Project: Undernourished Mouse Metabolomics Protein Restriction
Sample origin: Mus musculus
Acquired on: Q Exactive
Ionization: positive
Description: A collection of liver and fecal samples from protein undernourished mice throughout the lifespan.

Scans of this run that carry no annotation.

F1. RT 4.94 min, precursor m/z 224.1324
tall (>30%): [93.0716, 165.0576, 224.1321]
medium (5-30%): [58.0664, 60.0822, 79.0556, 91.0559, 113.9659, 119.0512, 121.0670]

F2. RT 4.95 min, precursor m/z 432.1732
tall (>30%): [162.0703, 337.0768, 387.1139]
medium (5-30%): [130.0438, 131.0520, 145.0674, 147.0465, 161.0629, 207.0325, 209.0476]

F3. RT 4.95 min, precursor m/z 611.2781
tall (>30%): [126.0243, 335.2430, 460.2593, 478.2704, 514.2909]
medium (5-30%): [157.1045, 208.0676, 209.1370, 317.2327, 496.2817]

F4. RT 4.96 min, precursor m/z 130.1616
tall (>30%): [88.1137, 130.1615]
medium (5-30%): [57.0711, 74.0250, 74.0977, 87.0056]
short (<5%): [78.0002, 84.0459, 84.0823, 86.0979]

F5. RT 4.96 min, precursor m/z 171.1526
tall (>30%): [72.0457, 83.0870, 89.0725, 171.1523]
medium (5-30%): [55.0555, 100.1138, 111.0823, 125.0987, 130.9689, 148.9796]

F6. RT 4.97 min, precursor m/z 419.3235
tall (>30%): [57.0711, 71.0868, 85.1027, 149.0260]
medium (5-30%): [131.0513, 167.0371, 369.0940]
short (<5%): [127.1505, 223.1719, 348.3935]

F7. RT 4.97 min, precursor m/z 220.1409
tall (>30%): [55.0556, 83.0870, 97.1031, 125.0985, 203.1140]
medium (5-30%): [61.0120, 69.0712, 107.0875, 115.0598, 143.1091]

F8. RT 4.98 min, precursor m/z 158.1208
tall (>30%): [56.0508, 86.0980, 112.1142]
medium (5-30%): [55.9356, 69.0712, 70.0665, 102.0569, 128.9529, 130.1248, 158.1203]

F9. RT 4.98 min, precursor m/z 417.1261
tall (>30%): [131.0517, 132.0595, 161.0626, 192.0815, 367.0875, 417.1244]
medium (5-30%): [105.0717, 160.0550, 177.0582, 207.0323]

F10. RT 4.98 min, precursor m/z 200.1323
tall (>30%): [55.0555, 76.0407, 97.1030, 125.0985, 128.9531, 200.1316]
medium (5-30%): [55.9357, 83.0870, 135.9478, 146.9640]

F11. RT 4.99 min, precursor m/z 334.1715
tall (>30%): [122.0293, 164.0406, 231.1419, 259.1375]
medium (5-30%): [107.0876, 135.0830, 153.0937, 189.0947, 274.1153, 334.1717]

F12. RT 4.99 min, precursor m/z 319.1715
tall (>30%): [148.0784, 166.0894, 194.0846]
medium (5-30%): [97.0665, 106.0672, 124.0781, 134.0626, 176.0739, 273.1642, 301.1594]

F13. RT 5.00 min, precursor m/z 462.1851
tall (>30%): [132.0590, 161.0626, 417.1257]
medium (5-30%): [105.0716, 126.0243, 131.0517, 177.0587, 192.0814, 207.0325, 367.0866]

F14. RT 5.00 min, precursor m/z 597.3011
tall (>30%): [126.0243, 464.2917]
medium (5-30%): [81.0714, 93.0716, 95.0874, 133.1037, 149.1348, 175.1512, 201.1671, 482.3014]

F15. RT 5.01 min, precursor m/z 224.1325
tall (>30%): [93.0716, 165.0577, 224.1321]
medium (5-30%): [58.0664, 60.0820, 79.0557, 91.0560, 107.0874, 119.0515, 121.0672]

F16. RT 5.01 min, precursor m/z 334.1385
tall (>30%): [107.0874, 122.0292, 164.0404, 259.1381]
medium (5-30%): [55.0555, 76.0230, 79.0556, 135.0832, 153.0939, 274.1154]

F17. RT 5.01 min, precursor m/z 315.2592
tall (>30%): [69.0712, 93.0716, 121.1036, 139.1140, 203.1319, 259.1949, 269.1049]
medium (5-30%): [79.0556, 81.0713, 97.1031]

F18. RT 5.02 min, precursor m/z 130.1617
tall (>30%): [88.1137, 130.1615]
medium (5-30%): [57.0711, 74.0250, 74.0977, 84.0823, 87.0056]
short (<5%): [84.0459, 85.0663, 86.0980]

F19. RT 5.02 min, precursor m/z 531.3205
tall (>30%): [126.0243, 478.2704]
medium (5-30%): [95.0875, 108.0137, 119.0878, 157.1037, 335.2424, 353.2523, 496.2820, 514.2918]

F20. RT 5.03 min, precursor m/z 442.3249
tall (>30%): [353.2534, 371.2642]
medium (5-30%): [81.0713, 95.0872, 145.1036, 157.1040, 159.1194, 211.1521, 335.2437, 389.2751]

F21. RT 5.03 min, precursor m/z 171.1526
tall (>30%): [72.0457, 89.0725, 171.1523]
medium (5-30%): [55.0556, 83.0870, 100.1139, 130.9687, 148.9797]

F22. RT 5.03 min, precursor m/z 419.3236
tall (>30%): [57.0712, 71.0868, 85.1027, 149.0261]
medium (5-30%): [127.1503, 130.0520]

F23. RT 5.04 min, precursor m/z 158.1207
tall (>30%): [56.0508, 86.0979, 112.1141]
medium (5-30%): [55.9357, 69.0712, 70.0664, 102.0568, 130.1249, 158.1202]
short (<5%): [128.9531]

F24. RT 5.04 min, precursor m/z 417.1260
tall (>30%): [131.0515, 132.0594, 160.0547, 161.0629, 192.0815, 367.0875, 417.1242]
medium (5-30%): [133.0672, 177.0580, 207.0327]

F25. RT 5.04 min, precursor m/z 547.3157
tall (>30%): [126.0243, 387.2595, 512.2763]
medium (5-30%): [93.0716, 95.0873, 105.0719, 107.0874, 133.1038, 145.1037, 147.1197]

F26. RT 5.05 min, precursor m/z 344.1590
tall (>30%): [135.0829, 177.1307, 344.1582]
medium (5-30%): [126.0244, 163.0786, 191.1465, 193.1625, 219.1422]
short (<5%): [137.0986]

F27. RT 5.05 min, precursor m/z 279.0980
tall (>30%): [149.0261, 219.0607, 279.0980]
medium (5-30%): [92.0510, 108.0464, 124.0893, 156.0141, 173.0537, 201.0499, 204.0480]

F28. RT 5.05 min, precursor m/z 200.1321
tall (>30%): [55.0555, 55.9357, 76.0407, 81.0714, 83.0871, 97.1030, 125.0985, 128.9533, 200.1322]
medium (5-30%): [135.9477]

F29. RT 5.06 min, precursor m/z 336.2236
tall (>30%): [85.0300, 336.2226]
medium (5-30%): [60.0821, 79.0556, 91.0559, 105.0719, 119.0875, 147.1195, 165.0938, 277.1491]

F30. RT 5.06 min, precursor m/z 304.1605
tall (>30%): [187.1150, 201.1312, 229.1263]
medium (5-30%): [110.0621, 113.0616, 156.0680, 159.0828, 172.0921, 173.0994, 186.1075]

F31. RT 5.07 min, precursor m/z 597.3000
tall (>30%): [126.0244, 464.2910]
medium (5-30%): [107.0878, 109.1033, 133.1035, 175.1516, 201.1676, 208.0679, 463.2793, 482.3003]

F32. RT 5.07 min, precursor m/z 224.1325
tall (>30%): [93.0716, 165.0576, 224.1320]
medium (5-30%): [58.0664, 60.0820, 79.0556, 91.0559, 107.0873, 119.0514, 121.0670]

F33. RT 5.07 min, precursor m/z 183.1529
tall (>30%): [72.0821]
medium (5-30%): [57.0712, 113.9658, 156.1413]
short (<5%): [56.9436, 100.0775, 131.9766]

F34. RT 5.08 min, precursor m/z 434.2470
tall (>30%): [135.0830, 181.0892, 237.1527]

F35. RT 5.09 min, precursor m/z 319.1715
tall (>30%): [148.0784, 166.0894, 194.0849]
medium (5-30%): [67.0555, 106.0672, 124.0783, 134.0625, 273.1642, 301.1604, 319.1704]

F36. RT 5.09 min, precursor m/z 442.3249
tall (>30%): [353.2537, 371.2642]
medium (5-30%): [81.0713, 95.0873, 105.0719, 133.1039, 157.1041, 159.1198, 335.2416, 389.2752]

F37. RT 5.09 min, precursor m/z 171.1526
tall (>30%): [72.0457, 89.0726, 171.1523]
medium (5-30%): [55.0555, 83.0870, 111.0828, 148.9801]
short (<5%): [100.1139, 125.0984]

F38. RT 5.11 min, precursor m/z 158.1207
tall (>30%): [56.0508, 86.0980, 112.1142]
medium (5-30%): [55.9356, 69.0712, 70.0664, 102.0568, 130.1251, 158.1204]

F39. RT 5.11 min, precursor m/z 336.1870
tall (>30%): [165.0940]
medium (5-30%): [85.0300, 137.0986, 184.1001, 261.1531, 336.1855]
short (<5%): [81.0714]

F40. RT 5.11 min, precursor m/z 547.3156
tall (>30%): [126.0242, 387.2591, 512.2767]
medium (5-30%): [81.0713, 93.0714, 95.0872, 105.0717, 121.1037, 145.1036, 494.2647]

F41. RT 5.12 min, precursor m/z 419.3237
tall (>30%): [57.0712, 71.0869, 85.1027, 149.0261]
medium (5-30%): [127.1504]
short (<5%): [167.0360, 167.0739]

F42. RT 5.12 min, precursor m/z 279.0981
tall (>30%): [149.0261, 219.0610, 279.0980]
medium (5-30%): [108.0463, 124.0892, 201.0502, 204.0475]
short (<5%): [81.0714, 91.0558, 92.0510]

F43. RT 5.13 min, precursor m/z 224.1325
tall (>30%): [93.0716, 165.0576, 224.1321]
medium (5-30%): [58.0664, 60.0821, 79.0557, 91.0558, 95.0508, 119.0516, 121.0670]

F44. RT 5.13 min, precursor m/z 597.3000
tall (>30%): [126.0242, 464.2911]
medium (5-30%): [81.0714, 107.0875, 133.1041, 147.1192, 161.1358, 201.1675, 215.1826, 482.3026]

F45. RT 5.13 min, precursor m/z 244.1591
tall (>30%): [67.0555, 76.0407, 109.1032, 127.1141, 244.1585]
medium (5-30%): [81.0714, 123.1193, 133.1037, 151.1144, 226.1475]

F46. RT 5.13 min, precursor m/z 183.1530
tall (>30%): [72.0821]
medium (5-30%): [56.9435, 57.0712, 72.9385, 113.9658, 131.9765, 156.1410]
short (<5%): [97.9705, 159.9726]

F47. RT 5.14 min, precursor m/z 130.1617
tall (>30%): [88.1137, 130.1615]
medium (5-30%): [57.0712, 74.0250, 74.0978, 84.0825, 87.0056]
short (<5%): [84.0459, 86.0981]

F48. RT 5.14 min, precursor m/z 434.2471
tall (>30%): [135.0829, 181.0892, 237.1527]
medium (5-30%): [57.0713, 71.0868, 109.1032, 149.0260, 417.1236]
short (<5%): [85.1027, 367.0857]

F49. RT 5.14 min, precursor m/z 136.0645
tall (>30%): [136.0643]
medium (5-30%): [91.0560, 118.0672]
short (<5%): [119.0375, 119.0510]

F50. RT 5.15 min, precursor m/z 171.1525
tall (>30%): [72.0457, 83.0871, 89.0725, 171.1524]
medium (5-30%): [55.0556, 69.0711, 93.0715, 100.1137, 109.1035]
short (<5%): [148.9794]

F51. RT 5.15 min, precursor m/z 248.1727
tall (>30%): [69.0712, 135.1192, 153.1302, 231.1454]
medium (5-30%): [61.0119, 93.0716, 95.0873, 97.0666, 107.0875, 171.1410]

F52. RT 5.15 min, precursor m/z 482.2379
tall (>30%): [359.1657]
medium (5-30%): [110.0615, 152.0732, 166.0894, 180.1055, 271.1482, 301.1624, 331.1696, 464.2908, 482.2386]

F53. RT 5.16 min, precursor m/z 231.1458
tall (>30%): [61.0119, 69.0712, 97.0666, 135.1193, 153.1302]
medium (5-30%): [55.0555, 83.0870, 93.0716, 95.0872, 107.0876]

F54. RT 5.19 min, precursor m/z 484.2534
tall (>30%): [359.1659]
medium (5-30%): [110.0620, 152.0732, 166.0890, 180.1053, 271.1490, 299.1440, 303.1758, 331.1707, 484.2515]

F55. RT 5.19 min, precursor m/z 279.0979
tall (>30%): [149.0260, 219.0606, 279.0979]
medium (5-30%): [57.0711, 92.0509, 108.0464, 124.0894, 173.0547, 201.0501, 204.0476]

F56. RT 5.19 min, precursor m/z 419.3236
tall (>30%): [57.0712, 71.0868, 85.1027, 149.0260]
medium (5-30%): [127.1503]
short (<5%): [121.0305, 167.0730]

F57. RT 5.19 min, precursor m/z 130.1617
tall (>30%): [88.1136, 130.1615]
medium (5-30%): [57.0711, 74.0250, 74.0977, 84.0822, 87.0055]
short (<5%): [78.0002, 84.0459, 86.0980]

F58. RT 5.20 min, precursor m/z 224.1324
tall (>30%): [93.0715, 165.0576, 224.1320]
medium (5-30%): [58.0664, 60.0820, 79.0556, 91.0558, 113.9657, 119.0513, 121.0668]

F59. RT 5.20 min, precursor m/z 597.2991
tall (>30%): [126.0242, 464.2909]
medium (5-30%): [107.0876, 119.0878, 133.1035, 135.1193, 147.1199, 201.1671, 339.2734, 482.2986]

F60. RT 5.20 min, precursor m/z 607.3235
tall (>30%): [180.1051, 301.1601]
medium (5-30%): [94.0668, 120.0830, 122.0622, 124.0778, 164.0733, 287.1430, 317.1558, 484.2518]
